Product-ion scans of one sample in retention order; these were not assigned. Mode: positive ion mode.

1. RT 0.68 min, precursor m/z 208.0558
trace | 105.032 / 117.030 / 139.049 / 144.042 / 145.045 / 148.038 / 149.060 / 163.054
minor | 190.050
dominant | 162.054

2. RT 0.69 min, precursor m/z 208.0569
trace | 97.064 / 115.054 / 118.065 / 120.021 / 145.043 / 157.005 / 160.987 / 163.055 / 173.074 / 181.001 / 191.107
minor | 144.042 / 190.047 / 208.060
dominant | 162.053

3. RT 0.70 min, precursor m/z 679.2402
trace | 164.079 / 171.983 / 178.982 / 198.990 / 203.093 / 243.132 / 274.940 / 279.147 / 282.031 / 330.096 / 332.894 / 338.012 / 339.107 / 365.086 / 369.115 / 406.021 / 444.039 / 535.375 / 638.487
minor | 338.111 / 366.136
dominant | 337.105 / 365.135

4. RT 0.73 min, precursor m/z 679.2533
trace | 233.065 / 337.057 / 338.111 / 366.097 / 367.141 / 406.871 / 497.873
minor | 366.140
major | 337.105
dominant | 365.136

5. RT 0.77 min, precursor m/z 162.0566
trace | 100.990 / 102.094 / 107.047 / 130.043 / 150.976 / 153.023
minor | 105.032 / 127.040 / 134.059 / 139.032 / 144.049
dominant | 162.053

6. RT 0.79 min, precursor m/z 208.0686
trace | 83.051 / 93.068 / 97.062 / 116.047 / 144.001 / 146.062 / 147.042 / 147.060 / 148.039 / 148.099 / 149.060 / 151.074 / 153.075 / 160.996 / 161.968 / 168.965 / 171.096 / 185.999 / 189.123 / 191.052
minor | 144.044 / 163.056 / 190.050
dominant | 162.054

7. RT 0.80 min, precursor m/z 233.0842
minor | 187.085 / 217.101 / 231.046
major | 86.092 / 95.050 / 107.034 / 120.080 / 135.027 / 147.093 / 148.985 / 163.072 / 179.003 / 181.079 / 186.172 / 186.931 / 192.071 / 195.007 / 197.005 / 197.157 / 199.098 / 200.107 / 207.028 / 215.018 / 215.048 / 218.075 / 220.017
dominant | 86.108 / 105.044

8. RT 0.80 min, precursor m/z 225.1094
trace | 91.055 / 95.047 / 109.065 / 121.001 / 122.094 / 122.975 / 126.983 / 127.106 / 136.074 / 138.069 / 150.986 / 156.042 / 167.065 / 184.990 / 189.087 / 195.110 / 196.106 / 206.083 / 207.061 / 207.123 / 209.031
minor | 105.041 / 121.100 / 180.977
dominant | 225.108

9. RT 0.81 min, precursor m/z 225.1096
trace | 84.079 / 95.048 / 110.079 / 124.074 / 130.979 / 138.976 / 141.003 / 141.961 / 151.984 / 163.003 / 165.058 / 166.054 / 168.924 / 171.100 / 180.072 / 189.061 / 189.127 / 201.036 / 201.963 / 206.878
minor | 105.034 / 117.070 / 138.058 / 179.119 / 187.065 / 189.042 / 207.050
dominant | 225.107

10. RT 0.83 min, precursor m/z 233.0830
minor | 97.063 / 203.024
major | 99.985 / 111.079 / 115.074 / 116.987 / 145.026 / 168.066 / 168.126 / 179.034 / 180.134 / 193.925 / 197.015 / 211.940 / 214.144 / 215.103 / 215.160 / 223.011 / 224.060
dominant | 105.031 / 179.003

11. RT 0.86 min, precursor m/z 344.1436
trace | 164.077 / 184.103 / 203.025
minor | 105.033
major | 183.099
dominant | 163.075

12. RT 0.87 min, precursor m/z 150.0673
trace | 80.995 / 82.014 / 88.011 / 95.061 / 106.036 / 109.040 / 115.072 / 121.063 / 126.044 / 132.003 / 144.096
minor | 150.064
dominant | 105.032

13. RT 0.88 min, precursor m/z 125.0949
trace | 83.085 / 84.953 / 102.973 / 119.055 / 120.979 / 122.062
minor | 83.046 / 107.083 / 113.033
dominant | 125.095

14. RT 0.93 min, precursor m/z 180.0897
trace | 75.035 / 83.048 / 98.982 / 105.034 / 107.084 / 118.046 / 124.052 / 125.093 / 127.052 / 133.008 / 135.054 / 140.951 / 140.987 / 143.100 / 144.988 / 147.040 / 152.075 / 156.071 / 157.976 / 161.004 / 162.088 / 163.061 / 163.090 / 165.044
minor | 144.062
major | 171.084
dominant | 180.091

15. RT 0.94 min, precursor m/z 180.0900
trace | 86.067 / 91.054 / 107.083 / 124.046 / 127.039 / 134.055 / 134.081 / 139.032 / 139.052 / 143.100 / 144.060 / 145.051 / 146.039 / 151.030 / 151.074 / 159.029 / 159.074 / 162.055 / 162.076 / 163.123 / 164.059 / 165.041 / 171.052 / 175.028
minor | 125.094 / 128.047
dominant | 171.085 / 180.091

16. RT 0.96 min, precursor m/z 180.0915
trace | 96.994 / 111.965 / 117.039 / 124.046 / 125.053 / 126.097 / 137.031 / 139.053 / 143.103 / 144.109 / 145.006 / 147.029 / 151.060 / 151.093 / 157.974 / 160.036 / 162.882 / 163.026
minor | 125.091 / 127.051 / 144.059 / 162.077
dominant | 171.085 / 180.093

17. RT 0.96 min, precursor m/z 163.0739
trace | 81.068 / 87.043 / 117.051 / 137.028
major | 105.031
dominant | 163.075

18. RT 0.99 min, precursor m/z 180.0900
trace | 84.078 / 95.044 / 107.079 / 118.047 / 121.047 / 123.031 / 125.092 / 127.050 / 132.062 / 137.056 / 137.999 / 143.089 / 143.105 / 144.109 / 145.116 / 151.046 / 152.061 / 157.037 / 157.974 / 158.042 / 162.074 / 163.070 / 168.093 / 169.019 / 171.019 / 171.195
major | 171.086
dominant | 180.089

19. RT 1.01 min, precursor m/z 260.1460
trace | 83.086 / 107.079 / 125.052 / 135.054 / 159.111 / 166.087 / 172.089 / 178.998 / 187.044 / 196.170 / 214.011 / 219.052 / 220.071 / 222.011 / 235.086 / 236.984
minor | 125.095 / 143.103 / 162.079 / 181.093 / 182.093 / 183.100 / 217.075 / 231.045 / 242.096 / 254.147
major | 171.086
dominant | 180.091

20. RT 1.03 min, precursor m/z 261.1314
trace | 82.068 / 83.083 / 85.062 / 105.033 / 125.097 / 144.110 / 150.099 / 158.060 / 161.048 / 162.077 / 182.080 / 196.074 / 200.051 / 210.126 / 215.036 / 216.158 / 217.049 / 219.040 / 221.035 / 238.846 / 241.058
minor | 143.104 / 183.096 / 199.063 / 217.076
major | 171.085 / 180.090
dominant | 261.129

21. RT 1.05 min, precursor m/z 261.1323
trace | 84.958 / 105.035 / 111.079 / 114.100 / 116.067 / 117.041 / 132.099 / 137.056 / 142.942 / 164.018 / 169.028 / 178.997 / 203.061 / 215.014 / 217.074 / 219.021 / 219.069 / 222.104 / 237.021 / 237.071 / 238.960 / 243.029 / 249.001
minor | 143.110 / 180.091 / 181.050 / 199.060
dominant | 261.130

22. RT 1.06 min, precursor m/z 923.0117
trace | 248.913 / 250.912 / 256.962 / 299.928 / 319.932 / 320.918 / 339.940 / 341.928 / 342.922 / 431.946 / 453.949 / 454.941 / 545.954 / 563.962 / 655.985 / 657.973 / 675.974 / 678.967
minor | 229.920 / 245.937 / 247.931 / 321.929 / 433.939 / 565.960 / 790.997
major | 677.974 / 789.987
dominant | 923.015

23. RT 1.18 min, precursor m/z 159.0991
trace | 95.083 / 97.964 / 98.062 / 100.083 / 114.966 / 123.076 / 131.970 / 140.963 / 142.095 / 155.037
minor | 81.067 / 99.081 / 124.999 / 141.061
major | 97.063
dominant | 141.089

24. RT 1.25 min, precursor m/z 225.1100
trace | 100.109 / 105.031 / 109.054 / 113.964 / 135.009 / 142.963 / 143.067 / 143.956 / 148.080 / 151.040 / 155.031 / 163.028 / 166.118 / 182.959 / 184.038 / 185.025 / 185.969 / 200.794 / 202.067 / 202.977 / 204.948 / 207.091 / 209.120 / 209.148 / 210.106 / 212.054 / 215.067
dominant | 225.109

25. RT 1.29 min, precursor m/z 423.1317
trace | 97.030 / 112.072 / 124.046 / 147.048 / 149.068 / 165.053 / 181.047 / 191.059 / 215.031 / 229.049 / 249.118 / 264.004 / 268.890 / 271.016 / 280.088 / 292.085 / 293.109 / 311.029 / 341.161 / 345.651 / 367.102 / 388.059
minor | 139.036 / 207.067 / 223.104 / 225.106
major | 123.043
dominant | 291.088

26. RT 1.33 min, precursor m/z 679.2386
trace | 184.798 / 267.882 / 331.127 / 336.847 / 339.116 / 477.164 / 507.906 / 551.925
minor | 338.106 / 366.139
dominant | 337.104 / 365.135

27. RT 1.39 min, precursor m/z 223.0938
trace | 95.084 / 105.036 / 109.098 / 124.072 / 128.068 / 136.927 / 141.957 / 149.006 / 157.062 / 164.083 / 164.981 / 167.024 / 172.954 / 176.017 / 182.966 / 183.014 / 188.129 / 190.770 / 190.958 / 191.003 / 196.096 / 198.027 / 205.012 / 210.044 / 212.074
dominant | 223.091

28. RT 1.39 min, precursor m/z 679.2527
trace | 163.076 / 295.081 / 365.077 / 367.141 / 423.120 / 513.002 / 632.542
minor | 338.113 / 366.137
dominant | 337.104 / 365.136

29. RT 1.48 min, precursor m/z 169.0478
trace | 79.052 / 83.084 / 95.082 / 99.003 / 111.008 / 113.959 / 123.045 / 153.090 / 155.135 / 164.990
minor | 125.063 / 141.050 / 149.092 / 151.072
dominant | 169.048

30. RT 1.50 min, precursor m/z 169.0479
trace | 98.036 / 105.071 / 109.025 / 109.065 / 112.071 / 123.078 / 126.010 / 126.030 / 127.039 / 144.960 / 147.045 / 150.099 / 151.093 / 167.005
minor | 111.040 / 151.071 / 159.040
major | 141.054
dominant | 169.049

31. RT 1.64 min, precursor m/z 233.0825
major | 142.072 / 145.102 / 149.007 / 152.820 / 171.008 / 175.109 / 179.115 / 191.021 / 197.028 / 202.014 / 203.066 / 214.012
dominant | 105.031 / 141.984 / 215.024 / 218.066

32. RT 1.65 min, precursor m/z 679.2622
trace | 143.070 / 198.087 / 337.073 / 367.155
minor | 338.106 / 366.139
major | 337.105
dominant | 365.136

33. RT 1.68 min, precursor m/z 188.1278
trace | 99.000 / 101.964 / 109.027 / 110.984 / 116.924 / 119.973 / 127.037 / 128.108 / 132.995 / 140.017 / 141.093 / 142.061 / 143.111 / 144.039 / 145.933 / 146.963 / 157.044 / 163.933 / 164.019 / 169.080 / 181.947 / 181.992
minor | 99.077 / 162.057
major | 115.113 / 142.120 / 155.033
dominant | 188.125

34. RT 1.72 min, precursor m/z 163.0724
trace | 153.136
minor | 122.022
major | 105.031
dominant | 163.073

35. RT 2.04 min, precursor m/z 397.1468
trace | 105.036 / 153.051 / 162.057 / 192.082 / 195.028 / 216.055 / 218.063 / 234.087 / 236.078 / 239.134 / 252.159 / 266.132 / 283.025 / 291.069 / 303.097 / 305.085 / 311.042 / 339.175 / 347.155 / 349.105 / 377.167 / 395.107 / 395.176 / 395.224
minor | 167.066 / 209.075 / 235.092
dominant | 397.146

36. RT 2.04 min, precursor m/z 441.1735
trace | 111.040 / 112.080 / 123.055 / 133.050 / 140.069 / 152.119 / 153.055 / 168.066 / 183.100 / 185.081 / 189.045 / 209.077 / 215.073 / 231.116 / 239.092 / 259.084 / 261.021 / 271.071 / 271.152 / 308.052 / 337.363 / 400.073 / 429.681 / 438.182 / 438.209 / 439.222
minor | 337.103
dominant | 441.174

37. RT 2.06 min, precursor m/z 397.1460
trace | 122.061 / 157.090 / 167.065 / 195.086 / 215.022 / 235.088 / 251.126 / 255.113 / 265.079 / 267.060 / 271.114 / 273.102 / 330.934 / 331.119 / 335.082 / 350.179 / 385.177
minor | 170.994 / 175.114 / 202.066 / 205.996 / 207.092 / 209.081 / 234.074 / 325.396 / 364.152 / 382.123
dominant | 397.144

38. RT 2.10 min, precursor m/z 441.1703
trace | 101.057 / 113.025 / 115.051 / 122.099 / 139.029 / 145.975 / 152.094 / 158.106 / 163.077 / 197.014 / 198.093 / 204.087 / 223.090 / 225.098 / 231.111 / 236.081 / 273.977 / 292.215 / 298.074 / 301.030 / 303.086 / 327.017 / 338.793 / 385.675 / 388.099 / 398.119
minor | 233.079
dominant | 441.172

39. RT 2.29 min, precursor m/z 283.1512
trace | 89.059 / 105.024 / 111.082 / 113.068 / 133.029 / 163.138 / 166.056 / 167.044 / 171.023 / 180.043 / 181.037 / 185.025 / 209.081 / 211.096 / 225.095 / 226.026 / 230.145 / 237.159 / 247.177 / 259.060 / 266.104 / 266.143 / 268.078 / 270.079 / 281.134
minor | 172.058 / 265.143
dominant | 283.152

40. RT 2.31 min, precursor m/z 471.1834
trace | 89.100 / 140.050 / 174.060 / 181.047 / 185.044 / 201.084 / 209.076 / 210.087 / 219.067 / 253.081 / 259.071 / 269.081 / 282.995 / 283.103 / 283.154 / 299.119 / 303.113 / 316.189 / 349.031 / 349.138 / 375.110 / 384.165 / 385.104 / 399.125 / 441.171 / 442.173
minor | 234.087
dominant | 471.185

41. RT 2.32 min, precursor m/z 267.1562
trace | 77.033 / 95.046 / 99.077 / 107.993 / 129.070 / 143.087 / 143.962 / 144.059 / 147.099 / 148.035 / 189.090 / 192.056 / 201.092 / 209.081 / 215.021 / 242.148 / 244.865 / 248.085 / 249.155 / 251.186 / 256.127
minor | 159.080 / 162.097 / 170.876 / 250.053
major | 250.114
dominant | 249.111 / 267.155

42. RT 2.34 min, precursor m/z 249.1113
trace | 95.084 / 130.977 / 135.115 / 157.078 / 159.042 / 161.076 / 161.100 / 163.128 / 171.072 / 173.095 / 174.030 / 180.062 / 184.088 / 191.104 / 205.120 / 214.077 / 215.026 / 217.085 / 231.115
minor | 121.065 / 131.085 / 155.108 / 189.054 / 192.021 / 208.097 / 213.105 / 234.093
dominant | 249.112

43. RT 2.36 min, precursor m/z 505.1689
trace | 85.028 / 127.055 / 130.075 / 131.046 / 136.051 / 249.118 / 261.106 / 262.145 / 263.123 / 283.099 / 285.173 / 299.146 / 302.168 / 306.095 / 309.025 / 317.139 / 338.122 / 378.328 / 460.226 / 497.140 / 503.224 / 503.290
minor | 151.041 / 181.051 / 283.156 / 295.141 / 455.661
dominant | 505.165

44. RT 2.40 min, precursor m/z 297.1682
trace | 79.052 / 83.082 / 107.081 / 121.041 / 121.066 / 123.054 / 140.905 / 151.073 / 177.067 / 179.105 / 202.064 / 206.124 / 214.019 / 219.014 / 233.168 / 238.120 / 244.129 / 256.129 / 261.075 / 261.125 / 261.160 / 263.129 / 274.150 / 278.135 / 295.080
minor | 141.063 / 279.168
dominant | 297.172

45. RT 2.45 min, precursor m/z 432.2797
trace | 77.041 / 122.060 / 123.040 / 149.061 / 189.008 / 233.080 / 260.100 / 282.927 / 305.148 / 314.086 / 371.249 / 395.171 / 397.208 / 397.257 / 415.310 / 416.164
minor | 89.058 / 117.089 / 151.039 / 177.111 / 221.136 / 327.142 / 327.204 / 416.250 / 430.211
major | 133.084
dominant | 415.254 / 432.282

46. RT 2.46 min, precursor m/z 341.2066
trace | 123.054 / 141.123 / 156.108 / 178.085 / 181.045 / 186.085 / 203.157 / 206.104 / 207.143 / 233.130 / 251.138 / 252.142 / 263.192 / 277.156 / 297.209 / 313.180 / 339.108
minor | 105.033 / 126.068 / 177.137 / 235.140 / 249.164 / 295.167 / 323.186 / 339.183
dominant | 163.074 / 253.154 / 341.207

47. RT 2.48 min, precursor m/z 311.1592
trace | 99.078 / 142.062 / 142.104 / 149.059 / 167.068 / 177.137 / 187.083 / 193.138 / 207.124 / 215.061 / 224.029 / 226.083 / 249.062 / 249.159 / 257.191 / 258.818 / 265.099 / 283.100 / 292.215 / 293.148 / 294.141 / 298.090 / 303.138 / 307.097 / 309.129 / 309.177
minor | 141.064
dominant | 311.159

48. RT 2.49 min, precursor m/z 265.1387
trace | 93.068 / 99.045 / 111.113 / 149.055 / 150.052 / 153.018 / 161.043 / 173.097 / 175.098 / 178.995 / 185.048 / 185.080 / 208.115 / 219.081 / 219.105 / 226.154 / 237.109 / 247.146 / 248.972 / 249.053 / 250.085
minor | 114.091 / 187.079 / 231.053 / 249.108 / 249.150
major | 207.099
dominant | 265.141

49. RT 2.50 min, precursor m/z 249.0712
trace | 84.079 / 95.088 / 131.088 / 132.980 / 138.134 / 146.039 / 149.054 / 154.073 / 157.088 / 160.992 / 161.068 / 174.067 / 181.063 / 187.107 / 191.052 / 203.116 / 204.069 / 213.111 / 214.104 / 215.017 / 215.091 / 218.071 / 227.100 / 239.016
minor | 120.081 / 193.087 / 203.063
dominant | 249.075

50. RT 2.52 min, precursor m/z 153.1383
trace | 83.054 / 93.071 / 94.066 / 95.040 / 96.066 / 107.072 / 121.066 / 127.113 / 135.120 / 138.040 / 139.052 / 140.060 / 143.076 / 150.062
minor | 125.063 / 131.055
dominant | 153.137

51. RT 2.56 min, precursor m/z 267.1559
trace | 99.082 / 115.050 / 117.077 / 122.061 / 125.096 / 129.073 / 133.098 / 135.092 / 150.059 / 151.115 / 154.091 / 169.021 / 170.081 / 188.091 / 189.075 / 191.152 / 207.093 / 215.067 / 219.013 / 235.085 / 244.025 / 248.912 / 249.153 / 250.118 / 260.104 / 265.138
minor | 249.106
dominant | 267.156

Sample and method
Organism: Homo sapiens
MS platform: maXis
Sample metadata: material: feces
Title: Danone fermentation study
